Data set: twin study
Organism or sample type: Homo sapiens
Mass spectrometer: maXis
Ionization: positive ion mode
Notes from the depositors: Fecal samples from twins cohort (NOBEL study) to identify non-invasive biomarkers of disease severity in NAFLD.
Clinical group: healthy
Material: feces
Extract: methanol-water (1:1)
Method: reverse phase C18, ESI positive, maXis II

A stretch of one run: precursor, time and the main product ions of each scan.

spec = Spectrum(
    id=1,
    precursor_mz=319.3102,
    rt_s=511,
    ms2=[(85.0642, 6), (109.0778, 11), (117.0675, 13), (123.0436, 8), (123.0897, 28), (124.0987, 9), (135.0944, 16), (137.1066, 9), (149.1087, 20), (216.0435, 8), (255.1286, 11), (317.1795, 8), (319.3132, 100)]
)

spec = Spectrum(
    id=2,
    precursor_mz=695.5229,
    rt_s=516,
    ms2=[(299.2579, 1), (300.2639, 1), (321.2400, 21), (322.2441, 6), (322.2755, 1), (323.2443, 1), (357.2762, 1), (358.2785, 1), (695.5244, 100)]
)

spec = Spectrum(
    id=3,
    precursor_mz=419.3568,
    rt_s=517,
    ms2=[(99.0477, 2), (125.0593, 5), (131.0858, 5), (141.0531, 3), (153.0544, 53), (154.0564, 6), (264.2250, 3), (419.3549, 100)]
)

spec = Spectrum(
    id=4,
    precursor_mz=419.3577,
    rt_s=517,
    ms2=[(111.0434, 4), (153.0560, 100), (154.0620, 5), (419.3574, 82)]
)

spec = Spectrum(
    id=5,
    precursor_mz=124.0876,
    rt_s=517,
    ms2=[(81.0721, 4), (83.0582, 13), (124.0878, 100)]
)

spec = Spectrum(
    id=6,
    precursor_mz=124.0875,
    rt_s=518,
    ms2=[(83.0602, 3), (84.0640, 3), (84.9353, 3), (107.0613, 3), (124.0881, 100)]
)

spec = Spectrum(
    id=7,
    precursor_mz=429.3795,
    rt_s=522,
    ms2=[(81.0680, 6), (135.0833, 11), (137.0916, 7), (138.0941, 6), (144.0497, 5), (149.0955, 10), (151.1143, 6), (163.1127, 26), (165.0917, 94), (166.0950, 15), (175.1099, 8), (177.0929, 17), (187.1173, 6), (191.1116, 19), (191.1441, 6), (193.1215, 5), (196.0778, 5), (219.1442, 10), (261.1900, 7), (331.2725, 9), (401.3447, 6), (429.3770, 100)]
)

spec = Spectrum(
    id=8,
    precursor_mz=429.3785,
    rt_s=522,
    ms2=[(122.0731, 3), (135.0795, 3), (149.0976, 9), (163.1121, 8), (165.0922, 60), (177.0928, 10), (191.1066, 7), (205.1254, 14), (219.1385, 5), (233.1559, 3), (247.1720, 2), (275.2058, 5), (289.2211, 5), (303.2378, 6), (317.2522, 3), (345.2817, 2), (373.3115, 3), (402.3520, 4), (411.3694, 5), (429.3795, 100)]
)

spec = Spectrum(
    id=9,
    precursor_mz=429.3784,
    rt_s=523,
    ms2=[(95.0839, 3), (149.0971, 5), (163.1140, 9), (165.0925, 51), (166.0979, 5), (175.1145, 3), (177.0927, 5), (191.1073, 6), (201.1292, 4), (205.1235, 5), (219.1428, 4), (233.1595, 4), (247.1743, 2), (275.2053, 2), (289.2273, 4), (303.2319, 4), (317.2529, 4), (331.2698, 2), (373.3144, 2), (401.3489, 4), (411.3681, 3), (429.3797, 100)]
)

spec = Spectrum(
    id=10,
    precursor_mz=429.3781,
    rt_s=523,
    ms2=[(149.0974, 6), (163.1140, 9), (165.0927, 56), (166.0966, 5), (175.1173, 2), (177.0956, 4), (177.1258, 3), (191.1085, 4), (201.1313, 2), (205.1264, 9), (233.1517, 2), (275.2030, 3), (303.2351, 3), (345.2834, 3), (401.3477, 3), (429.3790, 100)]
)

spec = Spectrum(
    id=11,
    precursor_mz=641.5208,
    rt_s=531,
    ms2=[(97.0993, 4), (106.0501, 20), (145.0610, 10), (163.0724, 5), (237.2232, 34), (238.2235, 4), (266.2536, 10), (294.2464, 100), (295.2492, 17), (308.2657, 5), (312.2582, 25), (313.2608, 5), (330.2661, 14), (331.2690, 5), (381.2814, 22), (382.2772, 4), (399.2932, 35), (400.2907, 10), (417.3023, 8), (623.5103, 16), (624.5104, 7)]
)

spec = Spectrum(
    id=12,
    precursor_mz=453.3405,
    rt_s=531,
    ms2=[(187.0380, 100), (190.0862, 5), (205.0515, 9), (453.3399, 61)]
)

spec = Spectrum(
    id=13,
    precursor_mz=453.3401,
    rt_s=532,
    ms2=[(187.0381, 100), (188.0412, 6), (205.0520, 9), (453.3397, 77)]
)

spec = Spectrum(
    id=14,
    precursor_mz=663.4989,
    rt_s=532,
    ms2=[(81.0575, 1), (110.0297, 1), (185.0558, 1), (265.1438, 1), (295.2403, 1), (334.2446, 3), (345.2637, 1), (348.2472, 1), (385.2535, 1), (391.2593, 1), (403.2659, 1), (421.2730, 16), (422.2779, 3), (563.3963, 1), (576.3423, 2), (576.4642, 13), (577.4702, 3), (578.4844, 1), (645.4967, 4), (659.9468, 1), (661.5404, 1), (663.5013, 100)]
)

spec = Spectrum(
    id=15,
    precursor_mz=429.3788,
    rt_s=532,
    ms2=[(81.0671, 20), (83.0905, 8), (109.1023, 13), (121.0984, 9), (135.0836, 9), (149.0972, 18), (151.0760, 11), (163.1128, 13), (165.0550, 14), (165.0920, 100), (166.0953, 11), (167.0732, 13), (168.0758, 9), (175.1151, 11), (177.0960, 9), (177.1262, 8), (189.1291, 10), (191.1089, 15), (192.1181, 7), (205.1258, 24), (403.3567, 8), (429.3796, 77)]
)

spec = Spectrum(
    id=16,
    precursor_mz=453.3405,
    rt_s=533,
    ms2=[(187.0389, 100), (188.0412, 9), (205.0517, 7), (453.3404, 99)]
)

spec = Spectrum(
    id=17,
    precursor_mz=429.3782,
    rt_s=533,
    ms2=[(107.0856, 9), (117.0709, 8), (137.0760, 7), (137.0955, 8), (149.0986, 17), (151.0730, 6), (159.1193, 10), (163.1130, 21), (164.0487, 6), (165.0916, 100), (166.0995, 16), (167.0708, 20), (168.0736, 9), (177.0574, 8), (177.0931, 8), (191.1049, 7), (193.0893, 9), (205.1232, 9), (207.1004, 7), (217.1156, 11), (303.2390, 8), (429.3749, 82)]
)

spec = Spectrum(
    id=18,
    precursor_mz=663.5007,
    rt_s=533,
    ms2=[(96.0861, 3), (128.0318, 7), (142.9447, 2), (143.1081, 4), (177.0807, 3), (190.8958, 2), (254.1749, 2), (260.2110, 3), (334.2328, 4), (343.0631, 3), (403.2552, 3), (404.2688, 4), (412.1743, 3), (417.2701, 4), (421.2746, 29), (422.2610, 4), (531.4979, 3), (576.4688, 11), (577.4796, 5), (594.5264, 3), (645.4904, 3), (663.5007, 100)]
)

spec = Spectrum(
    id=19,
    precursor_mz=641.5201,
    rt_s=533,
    ms2=[(96.0910, 11), (106.0508, 50), (135.1198, 14), (145.0629, 38), (163.0690, 15), (237.2227, 98), (238.2259, 17), (266.2518, 46), (283.2706, 18), (294.2432, 100), (295.2488, 18), (312.2607, 40), (313.2636, 12), (326.2778, 13), (330.2624, 16), (382.2906, 11), (399.3002, 50), (417.2965, 12), (603.4444, 13), (605.4919, 19), (623.5135, 30), (638.6394, 12)]
)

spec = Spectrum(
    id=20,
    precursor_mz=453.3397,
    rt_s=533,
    ms2=[(187.0381, 87), (188.0408, 4), (205.0490, 7), (453.3399, 100)]
)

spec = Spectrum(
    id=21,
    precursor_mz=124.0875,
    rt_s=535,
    ms2=[(80.0482, 4), (83.0585, 7), (124.0881, 100)]
)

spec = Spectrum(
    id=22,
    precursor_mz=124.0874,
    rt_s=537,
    ms2=[(83.0596, 6), (124.0869, 100)]
)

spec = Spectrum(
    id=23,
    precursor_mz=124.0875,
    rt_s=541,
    ms2=[(83.0579, 7), (124.0876, 100)]
)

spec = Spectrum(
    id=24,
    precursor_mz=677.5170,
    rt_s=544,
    ms2=[(79.0553, 3), (110.0225, 6), (128.0318, 3), (150.1389, 2), (160.1181, 3), (309.2654, 2), (348.2592, 8), (366.2775, 2), (373.2854, 4), (397.2688, 4), (417.2815, 3), (435.2889, 17), (436.2895, 5), (530.5038, 2), (590.4387, 3), (590.4869, 17), (591.4501, 3), (591.4855, 4), (592.4800, 3), (673.8012, 3), (675.5128, 3), (677.5179, 100)]
)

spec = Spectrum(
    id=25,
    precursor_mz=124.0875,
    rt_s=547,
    ms2=[(83.0610, 4), (124.0873, 100)]
)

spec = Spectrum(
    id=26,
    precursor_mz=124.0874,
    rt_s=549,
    ms2=[(80.0526, 2), (83.0613, 2), (107.0620, 6), (124.0884, 100)]
)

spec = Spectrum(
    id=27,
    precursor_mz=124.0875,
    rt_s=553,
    ms2=[(83.0608, 11), (84.0454, 4), (124.0869, 100)]
)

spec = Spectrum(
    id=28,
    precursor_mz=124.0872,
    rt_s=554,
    ms2=[(83.0660, 6), (124.0880, 100)]
)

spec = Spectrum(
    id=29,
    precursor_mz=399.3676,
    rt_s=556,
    ms2=[(84.0846, 8), (97.0466, 6), (97.0645, 22), (107.0836, 6), (109.0651, 55), (119.0890, 6), (123.0820, 6), (127.1123, 7), (137.1365, 6), (145.0965, 6), (157.1059, 5), (177.1218, 11), (178.1339, 8), (199.1489, 7), (272.1084, 8), (303.3120, 5), (306.2905, 6), (317.3219, 6), (340.1709, 6), (381.3715, 7), (383.3689, 7), (399.3669, 100)]
)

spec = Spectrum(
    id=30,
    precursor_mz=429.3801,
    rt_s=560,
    ms2=[(163.1165, 10), (164.0829, 4), (165.0928, 46), (166.0959, 4), (177.0925, 7), (191.1058, 5), (201.1301, 2), (205.1250, 8), (219.1456, 2), (233.1547, 3), (275.2042, 3), (303.2404, 3), (331.2706, 4), (401.3300, 2), (402.3566, 2), (427.2033, 4), (427.3041, 6), (429.3780, 100)]
)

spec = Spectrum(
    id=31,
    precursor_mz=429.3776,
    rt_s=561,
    ms2=[(83.0896, 4), (111.1186, 5), (137.0968, 5), (139.0740, 5), (149.0959, 10), (163.1066, 14), (164.0810, 6), (165.0926, 71), (166.0981, 8), (173.0923, 4), (177.0917, 5), (201.1326, 4), (203.1076, 4), (205.1282, 7), (233.1503, 8), (247.1689, 4), (289.2191, 4), (317.2532, 6), (373.3116, 6), (411.3823, 4), (427.3126, 5), (429.3807, 100)]
)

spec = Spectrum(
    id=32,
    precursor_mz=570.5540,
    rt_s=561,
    ms2=[(81.0710, 16), (83.0875, 11), (140.1028, 8), (198.1480, 10), (238.2697, 10), (254.2865, 10), (266.2891, 28), (267.2795, 8), (268.3055, 12), (270.2976, 10), (280.3051, 11), (284.3011, 38), (286.2744, 12), (298.3153, 36), (505.9197, 10), (534.5077, 12), (534.5395, 18), (552.5454, 100), (553.5543, 37), (554.5483, 10), (555.5482, 11), (570.5572, 52)]
)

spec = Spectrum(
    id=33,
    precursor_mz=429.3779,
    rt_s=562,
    ms2=[(91.0557, 13), (135.0799, 14), (137.1033, 17), (162.1433, 13), (163.1127, 40), (165.0921, 98), (166.0959, 17), (175.0741, 16), (177.0934, 18), (188.1124, 12), (190.1022, 13), (190.1410, 14), (191.1107, 17), (201.1351, 14), (219.1415, 14), (233.1498, 17), (275.1958, 13), (295.1409, 12), (303.2428, 15), (401.3680, 13), (427.3126, 12), (429.3806, 100)]
)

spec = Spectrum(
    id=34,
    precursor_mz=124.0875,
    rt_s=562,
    ms2=[(123.0532, 4), (123.0895, 16), (124.0339, 4), (124.0873, 100), (124.1445, 2)]
)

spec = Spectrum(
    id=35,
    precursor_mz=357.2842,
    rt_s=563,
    ms2=[(83.0730, 6), (93.0698, 9), (117.0672, 8), (133.1010, 8), (135.1130, 7), (146.1532, 10), (147.1130, 9), (149.1370, 7), (161.1371, 7), (189.1077, 6), (201.1689, 8), (207.1442, 8), (248.1744, 8), (250.1891, 8), (261.1891, 15), (265.2209, 8), (288.2318, 7), (310.2565, 7), (339.2686, 6), (355.1656, 7), (355.2578, 6), (357.2839, 100)]
)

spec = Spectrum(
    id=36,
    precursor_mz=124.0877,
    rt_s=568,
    ms2=[(79.0535, 5), (83.0630, 5), (107.0588, 2), (124.0880, 100)]
)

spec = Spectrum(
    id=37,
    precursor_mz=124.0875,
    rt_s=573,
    ms2=[(83.0605, 3), (124.0874, 100)]
)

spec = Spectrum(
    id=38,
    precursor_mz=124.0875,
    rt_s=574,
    ms2=[(83.0618, 7), (124.0862, 100)]
)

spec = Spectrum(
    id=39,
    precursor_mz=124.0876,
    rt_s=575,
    ms2=[(83.0606, 24), (124.0869, 100)]
)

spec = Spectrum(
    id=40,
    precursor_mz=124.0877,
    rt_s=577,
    ms2=[(83.0588, 3), (107.0575, 3), (124.0890, 100)]
)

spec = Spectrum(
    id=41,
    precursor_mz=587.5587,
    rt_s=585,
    ms2=[(118.0955, 2), (137.0294, 3), (162.1137, 2), (186.9990, 5), (199.1653, 3), (208.9148, 2), (215.9992, 2), (266.2891, 2), (292.2944, 2), (309.1200, 2), (339.1346, 2), (343.1078, 3), (370.9544, 2), (385.1236, 3), (413.3160, 2), (417.3758, 2), (539.6705, 2), (569.5836, 3), (585.4399, 3), (585.4781, 3), (585.5172, 4), (587.5554, 100)]
)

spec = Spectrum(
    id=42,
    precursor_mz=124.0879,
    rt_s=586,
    ms2=[(83.0602, 5), (107.0536, 4), (124.0874, 100)]
)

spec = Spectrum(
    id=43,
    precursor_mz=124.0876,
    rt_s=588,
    ms2=[(83.0568, 8), (124.0888, 100)]
)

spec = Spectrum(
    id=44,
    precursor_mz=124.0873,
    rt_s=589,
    ms2=[(83.0604, 5), (107.0569, 4), (124.0880, 100)]
)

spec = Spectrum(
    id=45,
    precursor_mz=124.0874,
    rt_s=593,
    ms2=[(83.0644, 3), (107.0536, 6), (124.0884, 100)]
)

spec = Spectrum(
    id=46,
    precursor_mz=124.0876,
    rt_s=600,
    ms2=[(79.0520, 2), (83.0611, 4), (107.0612, 4), (124.0878, 100)]
)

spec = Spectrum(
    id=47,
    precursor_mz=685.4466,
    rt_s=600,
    ms2=[(117.0893, 1), (138.0467, 1), (166.1258, 2), (215.1456, 1), (220.9522, 1), (252.0527, 1), (283.1257, 2), (284.3012, 1), (300.2946, 1), (328.0811, 2), (345.1056, 1), (352.2280, 2), (498.2894, 1), (502.7679, 1), (506.8054, 1), (547.8614, 1), (672.2206, 1), (680.8340, 1), (681.5030, 2), (682.2391, 1), (682.6144, 1), (685.4446, 100)]
)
